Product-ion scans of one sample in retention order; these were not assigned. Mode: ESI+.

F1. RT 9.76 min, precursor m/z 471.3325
• 471.3298(100)
• 269.0009(5)
• 468.3553(5)
• 469.3371(4)
• 469.2009(4)
• 147.1175(4)
• 255.1279(4)
• 242.1036(4)
• 450.4277(4)
• 423.3342(4)
• 433.0106(4)
• 269.1315(3)
• 422.8025(3)
• 424.3302(3)
• 426.3408(3)

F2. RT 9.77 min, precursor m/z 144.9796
• 121.9646(100)
• 144.9821(23)
• 131.9595(15)
• 103.9609(13)
• 122.9623(5)

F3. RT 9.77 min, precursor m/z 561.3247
• 559.3774(100)
• 561.3242(87)
• 559.5168(25)
• 124.0852(12)
• 125.0828(9)
• 282.2807(9)
• 515.3195(8)
• 516.3184(8)
• 457.2983(6)
• 546.5497(6)
• 299.3026(5)
• 465.2636(5)
• 310.3130(5)
• 399.2354(5)
• 111.1202(4)
• 313.3287(4)
• 555.9144(4)
• 559.3015(4)
• 168.1648(4)
• 399.1441(4)
• 469.3276(4)
• 547.3271(4)
• 555.5453(4)
• 222.0328(3)
• 266.2797(3)
• 281.3031(3)
• 208.9111(3)
• 309.3150(3)
• 327.3198(3)
• 559.2170(3)
• 338.2787(3)
• 479.3176(3)
• 486.8587(3)

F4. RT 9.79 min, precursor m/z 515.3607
• 515.3567(100)
• 133.0888(12)
• 513.3795(7)
• 513.3321(7)
• 176.9541(6)
• 435.1354(6)
• 498.3402(6)
• 103.0688(6)
• 181.0473(6)
• 351.0035(6)
• 512.3846(6)
• 284.2675(5)
• 425.8934(5)
• 395.1924(5)
• 326.8216(5)
• 101.0447(5)
• 171.1728(5)
• 283.2616(5)
• 469.3250(5)
• 512.5029(4)
• 397.2603(4)
• 231.9857(4)
• 259.2751(4)
• 310.7914(4)
• 429.1573(4)
• 489.8085(4)
• 512.4376(4)
• 198.1854(3)
• 472.2120(3)

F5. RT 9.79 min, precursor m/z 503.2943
• 457.2804(100)
• 501.3677(56)
• 168.0748(54)
• 458.2923(40)
• 294.2342(38)
• 103.0361(34)
• 337.1660(28)
• 501.3096(25)
• 399.2394(22)
• 427.2330(22)
• 285.1351(19)
• 459.3378(17)
• 461.3422(16)

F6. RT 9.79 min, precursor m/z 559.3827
• 559.3823(100)
• 124.0857(49)
• 515.3160(21)
• 87.0431(21)
• 145.0868(9)
• 557.3659(9)
• 557.8574(9)
• 516.3310(8)
• 263.2408(7)
• 556.5367(7)
• 556.5024(6)
• 320.2322(6)
• 80.9470(6)
• 478.1527(6)
• 471.3098(4)
• 521.2154(4)
• 189.0959(4)
• 261.2181(4)
• 457.2780(4)
• 399.2283(4)
• 503.3084(4)
• 513.4027(4)
• 519.2502(4)
• 520.9683(4)
• 288.3012(3)
• 387.1206(3)
• 557.0865(3)
• 513.3391(3)
• 520.5093(3)
• 557.5438(3)
• 557.5838(3)
• 280.1758(3)
• 323.2856(3)
• 527.3522(3)
• 546.3704(3)
• 556.3637(3)

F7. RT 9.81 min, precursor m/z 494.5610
• 494.5659(100)
• 98.9841(86)
• 435.3686(43)
• 267.1644(22)
• 457.3412(10)
• 283.1677(10)
• 437.3583(9)
• 158.9673(8)
• 458.3448(8)
• 290.7901(8)
• 90.9760(7)
• 133.0823(7)
• 436.1922(6)
• 241.1592(6)
• 242.2806(6)
• 254.1334(6)
• 275.0580(6)
• 425.2184(6)
• 353.8300(5)
• 435.2230(5)
• 489.7950(5)
• 492.5273(5)
• 309.1188(5)

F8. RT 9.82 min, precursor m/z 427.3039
• 427.3088(100)
• 425.2774(14)
• 266.2602(10)
• 273.1615(9)
• 149.1331(7)
• 161.0216(7)
• 425.4879(7)
• 379.2904(6)
• 191.1254(6)
• 336.1229(6)
• 139.0740(5)
• 258.8905(5)
• 425.4009(5)
• 90.9754(4)
• 337.1589(4)
• 424.4660(4)
• 408.3460(4)
• 133.0444(4)
• 425.4405(4)
• 381.2896(3)

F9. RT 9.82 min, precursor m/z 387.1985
• 387.1960(100)
• 385.2590(39)
• 385.2099(8)
• 383.3315(7)
• 222.0364(6)
• 342.2029(6)
• 111.0833(5)
• 175.8750(5)
• 319.2108(5)
• 351.0006(4)
• 216.9342(4)
• 341.1881(4)
• 371.2311(4)
• 339.3344(4)
• 225.1482(4)
• 213.2018(3)
• 289.1327(3)

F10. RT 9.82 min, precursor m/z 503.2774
• 503.2838(100)
• 457.2781(11)
• 501.3227(10)
• 459.3541(7)
• 458.2858(6)
• 464.2215(6)
• 274.2589(5)
• 477.4099(5)
• 199.0946(5)
• 319.1393(5)
• 98.9839(4)
• 333.2061(4)
• 265.2655(4)
• 362.2833(4)
• 448.1837(4)
• 208.0625(3)
• 399.2345(3)
• 340.2865(3)
• 340.8985(3)
• 459.2729(3)
• 239.1463(3)
• 437.1883(3)
• 168.0734(2)
• 483.3185(2)

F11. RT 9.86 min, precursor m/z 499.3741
• 499.3706(100)
• 457.3367(39)
• 133.0223(30)
• 457.2891(13)
• 496.5779(12)
• 98.9828(11)
• 497.3300(7)
• 441.3171(6)
• 497.2736(5)
• 465.9397(5)
• 471.1775(5)
• 100.9855(5)
• 409.0045(4)
• 442.2325(4)
• 87.0430(4)
• 359.2104(4)
• 289.1519(3)
• 456.9343(3)
• 455.3084(3)
• 458.3525(3)
• 497.2162(3)
• 407.0796(3)

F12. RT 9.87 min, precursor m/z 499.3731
• 499.3720(100)
• 457.3339(14)
• 267.1676(9)
• 496.2896(8)
• 98.9849(8)
• 133.0205(7)
• 255.8763(7)
• 252.0766(6)
• 81.0345(6)
• 329.9987(6)
• 496.4695(6)
• 425.3424(5)
• 200.1329(5)
• 204.1310(5)
• 131.0633(5)
• 457.2486(5)
• 134.0256(4)
• 151.0339(4)
• 175.1536(4)
• 238.8127(4)
• 496.5254(4)
• 155.0260(4)
• 497.3607(4)
• 383.2798(4)
• 458.3326(4)
• 496.7383(4)
• 496.8323(4)
• 90.9752(4)
• 202.1045(3)
• 432.9621(3)
• 496.2195(3)
• 497.2440(3)
• 234.1685(3)
• 163.1092(3)
• 283.1786(3)
• 365.8092(3)

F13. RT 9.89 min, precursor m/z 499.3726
• 499.3717(100)
• 457.3494(39)
• 133.0232(20)
• 87.0432(18)
• 98.9822(15)
• 119.0108(9)
• 497.2374(9)
• 273.1439(7)
• 411.3268(6)
• 497.3337(6)
• 109.0646(6)
• 268.1714(6)
• 279.2316(6)
• 317.1728(6)
• 436.3231(6)
• 134.0275(5)
• 236.1716(5)
• 337.7122(5)
• 416.9640(5)
• 456.9867(5)
• 496.8276(5)
• 203.1142(5)
• 285.0120(5)
• 458.3470(5)
• 497.5678(5)
• 437.1018(5)
• 441.1765(5)
• 476.4034(5)
• 496.2789(5)
• 484.8543(4)
• 497.2825(4)
• 239.0388(4)
• 414.9565(4)
• 481.3152(4)
• 203.1340(3)

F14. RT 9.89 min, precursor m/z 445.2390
• 445.2365(100)
• 399.2418(27)
• 443.3349(23)
• 443.3017(21)
• 149.0650(10)
• 149.0403(8)
• 300.1527(7)
• 426.2249(6)
• 357.1794(6)
• 137.0588(6)
• 197.0946(6)
• 443.4416(6)
• 123.0344(5)
• 401.2396(5)
• 429.4948(4)

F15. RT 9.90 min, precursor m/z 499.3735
• 499.3710(100)
• 457.3358(17)
• 497.2852(11)
• 133.0220(9)
• 496.5720(8)
• 458.3374(7)
• 497.3820(6)
• 289.1384(6)
• 377.2124(6)
• 119.0043(5)
• 133.1041(5)
• 457.2630(5)
• 255.9515(4)
• 203.1084(4)
• 437.2526(4)
• 495.0697(4)
• 497.2396(4)
• 432.9663(4)
• 87.0420(4)
• 258.2460(4)
• 434.0968(4)
• 497.0607(3)
• 443.3397(3)
• 496.8314(3)
• 270.3181(3)
• 279.2408(3)
• 414.9769(3)
• 261.7682(3)
• 268.1598(3)
• 411.3124(3)
• 475.3780(3)
• 204.1317(3)

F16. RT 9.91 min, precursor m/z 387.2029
• 385.2609(100)
• 341.1932(13)
• 385.1854(13)
• 270.2724(11)
• 371.2456(10)
• 191.1302(9)
• 342.1942(9)

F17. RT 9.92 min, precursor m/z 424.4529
• 424.4467(100)
• 171.1416(15)
• 111.1169(11)
• 213.1360(10)
• 422.3528(8)
• 90.9752(8)
• 98.1068(8)
• 255.2220(7)
• 422.3936(7)
• 235.0957(7)
• 380.2069(7)
• 208.9076(6)
• 358.1021(6)
• 384.0524(6)
• 277.2079(6)
• 357.1337(6)

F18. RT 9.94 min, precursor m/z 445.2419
• 445.2431(100)
• 443.3249(31)
• 341.2040(8)
• 155.0819(7)
• 318.2367(7)
• 429.3600(6)
• 295.1836(6)
• 399.2260(5)
• 387.1919(5)
• 425.3125(5)
• 227.1939(5)
• 365.1723(4)
• 443.1925(4)

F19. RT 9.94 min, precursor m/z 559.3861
• 124.0842(100)
• 87.0461(96)
• 557.3597(79)
• 206.1512(69)
• 515.3200(62)
• 556.4352(56)
• 509.2358(51)
• 554.4795(51)
• 189.0858(44)
• 421.3016(44)
• 125.0892(40)
• 557.2593(39)
• 338.1942(38)
• 233.7889(35)
• 190.8950(34)
• 514.1155(34)
• 133.0432(32)
• 227.1247(32)
• 293.1026(31)
• 190.9621(30)
• 470.3136(30)
• 543.4859(30)
• 557.4005(29)
• 524.3530(27)
• 428.9832(26)
• 453.7689(26)
• 500.3716(25)
• 494.4407(23)
• 457.2826(22)
• 516.3245(22)
• 517.3155(22)
• 557.4808(22)
• 499.3691(21)

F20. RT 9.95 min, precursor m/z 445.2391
• 445.2407(100)
• 399.2347(23)
• 443.3321(16)
• 443.2873(14)
• 400.2363(11)
• 87.0572(6)
• 193.0475(5)
• 375.1918(4)
• 252.0984(4)
• 80.9479(4)
• 151.0716(4)
• 305.0493(4)
• 443.4213(4)
• 443.2353(4)
• 269.0763(4)
• 175.1312(3)
• 359.0248(3)
• 376.9760(3)
• 429.3443(3)

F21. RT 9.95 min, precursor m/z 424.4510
• 424.4538(100)
• 256.2669(10)
• 355.1161(8)
• 144.1400(7)
• 239.1612(7)
• 339.1092(7)
• 353.1713(6)
• 201.2035(6)
• 364.1715(5)
• 200.2047(5)
• 147.1155(5)

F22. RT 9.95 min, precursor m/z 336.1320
• 321.0948(100)
• 306.0781(80)
• 320.0948(65)
• 278.0800(54)
• 304.0923(46)
• 292.0891(33)
• 322.1007(23)
• 296.3390(14)
• 305.0840(14)
• 226.8797(13)
• 318.0711(12)
• 252.1273(12)
• 294.1161(12)
• 293.0958(11)
• 320.2474(11)
• 321.3040(11)
• 266.0056(9)
• 261.0674(9)
• 168.9774(8)
• 254.9780(8)

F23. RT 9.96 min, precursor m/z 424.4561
• 424.4510(100)
• 90.9762(8)
• 272.9940(6)
• 382.9741(6)
• 133.0800(6)
• 120.0849(6)
• 377.3346(5)
• 200.2026(5)
• 422.2616(5)
• 89.0570(4)
• 258.2580(4)
• 288.9632(4)
• 208.9116(4)
• 422.4207(4)
• 256.2508(4)
• 177.1085(4)
• 197.0733(4)
• 383.9891(3)
• 421.2071(3)
• 172.8707(3)
• 195.1210(3)

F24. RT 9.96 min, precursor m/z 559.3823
• 559.3846(100)
• 557.3628(13)
• 124.0868(12)
• 195.0401(9)
• 515.3160(7)
• 556.3632(7)
• 557.4333(7)
• 417.2605(7)
• 157.0648(7)
• 499.3740(7)
• 536.3602(6)
• 87.0432(5)
• 131.0687(5)
• 471.3028(5)
• 499.2938(5)
• 513.3952(5)
• 168.0738(5)
• 242.2489(5)
• 425.3188(4)
• 117.0894(4)
• 469.3005(4)
• 501.3712(4)
• 516.3347(4)
• 85.0999(4)
• 264.2737(4)
• 393.2079(4)
• 437.2273(4)
• 79.0494(4)
• 388.9907(4)
• 473.2727(4)
• 457.2720(3)
• 500.3547(3)
• 520.1232(3)
• 541.3928(3)
• 556.2360(3)
• 324.1283(3)

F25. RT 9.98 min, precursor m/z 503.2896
• 503.2823(100)
• 501.3737(9)
• 457.2759(8)
• 457.2317(6)
• 89.0599(5)
• 429.3457(5)
• 191.0430(4)
• 501.3324(4)
• 197.1523(4)
• 500.3613(4)
• 424.0558(4)
• 347.1186(3)
• 417.2311(3)
• 263.1651(3)
• 429.2776(3)
• 461.9989(3)
• 357.1891(3)
• 458.2898(3)
• 82.9372(3)
• 415.2234(3)
• 459.2703(3)
• 404.9809(3)
• 459.3452(3)
• 167.9212(2)
• 236.1564(2)
• 335.2147(2)
• 373.2328(2)
• 464.0072(2)
• 380.9282(2)
• 298.0873(2)

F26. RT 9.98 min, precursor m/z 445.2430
• 445.2414(100)
• 443.3510(14)
• 443.2988(12)
• 225.0439(6)
• 399.2224(5)
• 441.9745(4)
• 276.8862(3)
• 162.0506(3)
• 311.3128(3)
• 379.0349(3)
• 381.2941(3)
• 247.1673(3)
• 235.1270(3)
• 443.2302(3)
• 117.0845(2)
• 407.2237(2)
• 203.1833(2)
• 442.9891(2)

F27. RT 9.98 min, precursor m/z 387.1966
• 387.1987(100)
• 385.2532(22)
• 341.1853(7)
• 82.9427(5)
• 132.9793(4)
• 255.0733(4)
• 318.9911(4)
• 384.2789(4)
• 205.1951(4)
• 325.2541(4)
• 339.2180(3)
• 177.1070(3)
• 369.3847(3)
• 90.9765(3)
• 371.2225(3)
• 295.1897(3)

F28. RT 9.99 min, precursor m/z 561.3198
• 561.3264(100)
• 559.3807(96)
• 264.2677(33)
• 559.5070(27)
• 546.5258(19)
• 124.0848(11)
• 515.3240(11)
• 310.3073(7)
• 195.0407(7)
• 546.4791(7)
• 528.5209(7)
• 516.3188(6)
• 299.3021(5)
• 479.3322(5)
• 282.2730(5)
• 558.4500(4)
• 480.2887(4)
• 493.9842(4)
• 88.0475(3)
• 331.7332(3)
• 187.1154(3)
• 265.2782(3)
• 545.8588(3)
• 336.9832(3)
• 101.0685(3)
• 281.2899(3)
• 559.2893(3)
• 205.1253(3)
• 330.8387(3)
• 447.7806(3)
• 457.2808(3)
• 517.1857(3)
• 190.8956(3)
• 544.2465(3)
• 213.0508(2)
• 253.2719(2)

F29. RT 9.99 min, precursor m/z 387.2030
• 387.1992(100)
• 385.2570(19)
• 385.3159(6)
• 319.1536(6)
• 240.1524(5)
• 238.1434(5)
• 311.2206(4)
• 150.9721(4)
• 175.0346(4)
• 368.4047(3)
• 385.2066(3)

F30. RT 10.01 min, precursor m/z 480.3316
• 480.3266(100)
• 311.1353(45)
• 98.9818(33)
• 124.9398(19)
• 293.7039(13)
• 198.0203(12)
• 328.8151(12)
• 471.4157(10)
• 95.0478(9)
• 91.9603(8)
• 116.9952(8)
• 436.4611(8)
• 465.2330(8)
• 477.4803(7)
• 352.1687(7)
• 463.3960(7)
• 285.2453(7)
• 268.1625(6)

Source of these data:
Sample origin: Homo sapiens
Mass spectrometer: maXis impact HD
Preparation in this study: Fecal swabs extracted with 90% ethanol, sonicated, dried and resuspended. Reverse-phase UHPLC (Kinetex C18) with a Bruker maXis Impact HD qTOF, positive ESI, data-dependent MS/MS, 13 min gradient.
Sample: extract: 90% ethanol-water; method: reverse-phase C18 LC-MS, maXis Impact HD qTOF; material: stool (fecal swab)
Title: American Gut Phase 1 - Metabolomics
Tags: human, stool, fecal, metabolome
